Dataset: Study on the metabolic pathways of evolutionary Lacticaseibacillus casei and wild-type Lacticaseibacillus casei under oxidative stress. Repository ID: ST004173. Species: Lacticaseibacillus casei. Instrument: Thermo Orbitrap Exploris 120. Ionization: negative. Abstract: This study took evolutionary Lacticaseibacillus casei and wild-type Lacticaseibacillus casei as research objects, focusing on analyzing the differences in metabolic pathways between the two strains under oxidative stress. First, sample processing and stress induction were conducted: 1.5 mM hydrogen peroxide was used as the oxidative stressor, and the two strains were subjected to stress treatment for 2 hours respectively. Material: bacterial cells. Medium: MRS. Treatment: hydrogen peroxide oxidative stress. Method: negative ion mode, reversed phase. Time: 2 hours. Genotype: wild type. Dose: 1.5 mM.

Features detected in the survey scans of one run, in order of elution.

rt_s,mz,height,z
377,98.939,3.2e6,-
377,87.009,1.1e6,-
377,379.234,4.4e5,-
378,98.939,3.3e6,-
379,118.927,1.2e6,-
379,295.228,7.1e5,-
379,100.929,6.1e5,-
379,447.064,4.3e5,1
380,271.228,7.3e5,1
381,116.921,8.5e5,-
381,397.169,7.2e5,1
381,328.156,6.4e5,1
381,100.929,5.1e5,-
382,116.922,8.0e5,-
382,116.933,5.4e5,-
383,102.932,2.0e6,-
383,370.202,5.2e5,1
383,128.929,7.2e5,-
385,116.922,7.7e5,-
386,745.503,7.9e5,-
386,102.938,4.7e5,-
387,102.932,2.2e6,-
387,297.244,6.0e5,1
388,174.887,5.9e5,-
388,128.010,6.6e5,-
389,431.259,5.0e5,1
389,102.938,4.3e5,-
389,102.932,2.1e6,-
390,118.933,4.5e5,-
390,377.142,6.7e5,1
390,341.174,1.1e6,1
390,305.197,1.3e6,1
390,100.930,6.0e5,-
391,353.174,1.8e6,1
391,317.197,1.1e6,1
392,118.927,1.2e6,-
392,128.929,7.0e5,-
392,102.932,2.3e6,1
392,589.447,9.5e5,-
393,128.010,7.1e5,-
394,271.228,1.6e6,1
394,102.938,5.8e5,-
395,100.929,6.4e5,-
395,564.345,1.1e6,1
395,409.226,4.7e5,1
395,455.232,4.3e5,1
395,102.932,2.1e6,-
396,118.927,1.1e6,-
397,89.024,3.2e6,-
397,132.868,8.1e5,-
397,113.926,7.2e5,-
397,116.932,5.4e5,-
397,102.938,5.5e5,-
398,128.929,6.9e5,-
398,100.929,5.4e5,-
400,378.301,1.5e6,1
400,102.938,5.2e5,-
400,100.929,5.4e5,-
402,492.344,7.9e5,-
402,128.010,6.4e5,-
403,491.341,1.9e6,-
403,297.244,4.9e5,-
403,100.929,5.4e5,-
403,733.503,4.0e5,-
403,89.024,3.0e6,-
403,75.009,9.5e5,-
404,100.929,4.0e5,-
404,118.927,1.2e6,-
405,198.865,4.0e5,-
405,75.009,8.1e5,-
406,102.932,2.2e6,-
406,116.921,1.7e6,-
406,603.465,5.1e5,-
406,102.938,4.9e5,-
406,451.274,1.5e6,1
406,497.279,1.1e6,1
407,89.024,2.9e6,-
407,100.929,5.1e5,-
408,426.301,1.7e6,1
409,102.938,5.9e5,-
410,100.929,5.4e5,-
410,128.010,7.6e5,-
410,75.009,8.8e5,-
411,128.929,7.2e5,-
411,492.243,5.0e5,1
411,100.930,5.4e5,-
411,407.266,4.9e5,1
412,118.927,1.1e6,-
413,590.453,4.1e5,-
415,116.921,1.6e6,-
416,603.487,6.6e5,-
416,712.609,6.1e5,1
416,813.611,6.0e5,1
417,142.929,3.1e6,-
417,99.926,1.7e6,-
417,743.605,1.3e6,1
417,710.631,7.4e5,-
417,310.842,6.6e5,-
417,180.973,5.3e5,-
417,642.396,5.0e5,1
417,787.596,4.3e5,1
417,205.840,4.3e5,-
417,440.075,1.8e6,1
417,398.132,1.7e6,1
417,118.927,1.6e6,-
417,113.926,1.3e6,-
417,128.929,1.1e6,-
417,712.646,9.1e5,1
417,133.924,6.8e5,-
417,84.939,6.3e5,-
417,444.069,5.4e5,-
417,682.598,4.7e5,-
417,277.770,4.5e5,-
417,169.834,4.2e5,-
417,279.768,4.0e5,-
417,726.626,2.8e6,1
417,716.597,2.3e6,1
417,700.610,2.1e6,1
417,690.580,1.4e6,1
417,714.624,8.2e5,-
417,772.542,6.9e5,-
417,165.019,6.8e5,-
417,773.539,6.0e5,-
417,384.936,5.5e5,-
417,547.072,4.2e5,1
417,316.948,9.5e5,-
418,142.929,3.0e6,-
418,135.895,2.8e6,1
418,132.868,1.3e6,-
418,248.961,1.1e6,-
418,798.556,8.7e5,1
418,377.164,6.9e5,1
418,215.033,4.5e5,-
418,306.919,4.3e5,-
418,104.954,4.2e5,-
418,429.195,1.6e6,1
418,132.900,1.4e6,-
418,704.596,4.1e5,1
418,423.327,1.3e6,1
418,381.163,5.1e5,-
419,116.921,2.7e6,-
419,117.919,7.7e5,-
419,100.940,4.4e5,-
419,104.954,4.3e5,-
420,246.981,1.0e6,-
420,128.010,8.7e5,-
420,458.093,5.8e5,-
420,136.863,4.2e5,-
420,460.090,4.0e5,-
420,118.927,1.5e6,-
420,720.376,7.1e5,1
420,94.809,6.7e5,-
420,83.931,4.4e5,-
420,423.260,2.7e6,1
420,418.245,1.1e6,-
420,409.244,7.1e5,-
420,416.151,4.6e5,-
420,445.275,4.3e5,-
420,447.222,4.0e5,-
421,396.225,8.8e5,-
421,421.245,7.3e5,-
421,533.078,4.3e5,-
421,711.634,4.1e5,-
421,667.466,4.0e5,-
421,184.916,1.0e6,-
421,684.616,6.2e5,-
421,102.957,1.0e6,-
422,89.024,3.1e6,-
422,234.820,4.0e5,-
422,100.929,5.3e5,-
425,473.306,1.2e6,1
426,118.927,1.1e6,-
427,100.938,6.7e5,-
427,339.200,4.6e5,-
427,102.932,2.1e6,-
427,116.921,1.9e6,-
427,118.927,1.0e6,-
427,183.934,4.9e5,-
428,89.024,2.2e6,-
428,128.010,7.2e5,-
429,284.841,1.3e6,-
429,89.024,2.2e6,-
429,222.841,6.2e5,-
429,691.368,4.8e5,-
430,380.317,7.0e5,1
430,118.927,1.1e6,-
430,212.911,4.4e5,-
431,100.930,6.4e5,-
432,384.935,4.1e5,-
432,316.948,7.6e5,-
432,677.352,4.1e5,1
433,384.192,1.4e6,1
434,89.024,2.3e6,-
435,100.929,5.6e5,-
435,75.009,7.9e5,-
435,102.938,4.7e5,-
436,102.932,2.2e6,-
436,303.200,8.0e5,-
436,721.503,9.2e5,1
437,747.519,1.3e6,1
